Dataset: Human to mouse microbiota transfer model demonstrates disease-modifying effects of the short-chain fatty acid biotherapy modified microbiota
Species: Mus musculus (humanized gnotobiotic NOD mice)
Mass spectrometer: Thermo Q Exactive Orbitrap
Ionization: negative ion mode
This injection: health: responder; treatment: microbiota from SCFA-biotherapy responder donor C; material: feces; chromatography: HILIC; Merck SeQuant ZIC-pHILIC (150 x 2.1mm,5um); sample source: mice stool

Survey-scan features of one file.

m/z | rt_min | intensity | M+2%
343.732 | 13.88 | 3.5e5 | -
196.061 | 13.89 | 5.7e5 | -
269.088 | 13.89 | 2.3e5 | -
360.123 | 13.91 | 3.1e5 | -
335.093 | 13.91 | 2.6e5 | -
270.109 | 13.92 | 1.4e6 | -
371.157 | 13.92 | 4.3e5 | -
1033.208 | 13.92 | 3.6e5 | -
152.064 | 13.92 | 2.9e5 | -
415.181 | 13.94 | 4.6e5 | -
224.068 | 13.95 | 1.5e6 | -
275.089 | 13.95 | 5.8e5 | -
357.142 | 13.95 | 2.9e5 | -
333.728 | 13.95 | 2.7e5 | -
1003.197 | 13.95 | 2.4e5 | -
126.530 | 13.97 | 2.5e5 | -
299.136 | 13.98 | 1.4e6 | -
181.072 | 13.98 | 1.3e6 | -
242.114 | 13.98 | 4.8e5 | -
341.134 | 14.00 | 3.2e5 | -
452.141 | 14.00 | 3.1e5 | -
90.971 | 14.01 | 9.8e5 | -
501.096 | 14.01 | 3.6e5 | -
414.198 | 14.03 | 2.6e5 | -
210.077 | 14.04 | 3.3e5 | -
223.025 | 14.04 | 3.2e5 | -
319.099 | 14.04 | 2.7e5 | -
176.056 | 14.06 | 8.3e5 | -
333.028 | 14.06 | 6.4e5 | -
388.183 | 14.07 | 2.6e5 | -
318.096 | 14.09 | 2.4e6 | -
171.006 | 14.09 | 8.8e5 | -
269.126 | 14.11 | 2.8e5 | -
203.067 | 14.12 | 2.0e6 | -
250.093 | 14.12 | 6.2e5 | -
231.051 | 14.12 | 5.6e5 | -
313.056 | 14.12 | 3.4e5 | -
391.135 | 14.12 | 3.2e5 | -
472.159 | 14.12 | 3.0e5 | -
285.028 | 14.12 | 2.3e5 | -
222.098 | 14.14 | 4.4e5 | -
146.061 | 14.14 | 3.3e5 | -
161.999 | 14.14 | 2.4e5 | -
294.083 | 14.15 | 1.2e6 | -
203.056 | 14.15 | 6.0e5 | -
190.051 | 14.15 | 4.7e5 | -
90.971 | 14.17 | 1.1e6 | -
335.146 | 14.17 | 5.5e5 | -
209.066 | 14.17 | 5.2e5 | -
245.066 | 14.18 | 5.8e5 | -
251.140 | 14.18 | 2.8e5 | -
283.105 | 14.18 | 2.6e5 | -
233.067 | 14.20 | 5.0e5 | -
311.122 | 14.20 | 4.1e5 | -
231.098 | 14.21 | 1.1e6 | -
219.051 | 14.21 | 7.6e5 | -
261.109 | 14.23 | 1.4e6 | -
281.125 | 14.23 | 1.4e6 | -
288.120 | 14.23 | 9.5e5 | -
329.030 | 14.23 | 6.1e5 | -
202.035 | 14.23 | 3.5e5 | -
164.011 | 14.23 | 3.0e5 | -
424.183 | 14.23 | 2.7e5 | -
379.106 | 14.23 | 2.5e5 | -
295.130 | 14.24 | 4.7e5 | -
207.992 | 14.24 | 4.6e5 | -
314.086 | 14.24 | 3.9e5 | -
85.029 | 14.24 | 3.5e5 | -
157.014 | 14.26 | 4.9e5 | -
139.003 | 14.26 | 4.6e5 | -
487.305 | 14.27 | 1.3e6 | -
237.061 | 14.27 | 8.7e5 | -
262.057 | 14.27 | 8.5e5 | -
509.093 | 14.27 | 8.4e5 | -
269.114 | 14.27 | 7.7e5 | -
320.044 | 14.27 | 6.0e5 | -
392.194 | 14.27 | 5.9e5 | -
344.005 | 14.27 | 3.8e5 | -
283.141 | 14.27 | 2.7e5 | -
417.114 | 14.27 | 2.3e5 | -
401.120 | 14.29 | 3.4e5 | -
158.046 | 14.29 | 3.3e5 | -
215.067 | 14.29 | 3.2e5 | -
218.067 | 14.30 | 2.0e6 | -
182.993 | 14.30 | 7.8e5 | -
98.967 | 14.30 | 6.7e5 | -
175.061 | 14.30 | 4.9e5 | -
245.043 | 14.30 | 3.9e5 | -
377.168 | 14.30 | 3.7e5 | -
144.066 | 14.32 | 7.8e5 | -
319.115 | 14.32 | 6.8e5 | -
374.155 | 14.32 | 4.1e5 | -
208.020 | 14.32 | 3.7e5 | -
316.115 | 14.33 | 9.0e5 | -
488.308 | 14.33 | 4.1e5 | -
195.032 | 14.33 | 3.1e5 | -
96.970 | 14.35 | 1.5e6 | -
202.072 | 14.35 | 8.6e5 | -
293.099 | 14.35 | 6.1e5 | -
489.302 | 14.35 | 4.3e5 | -
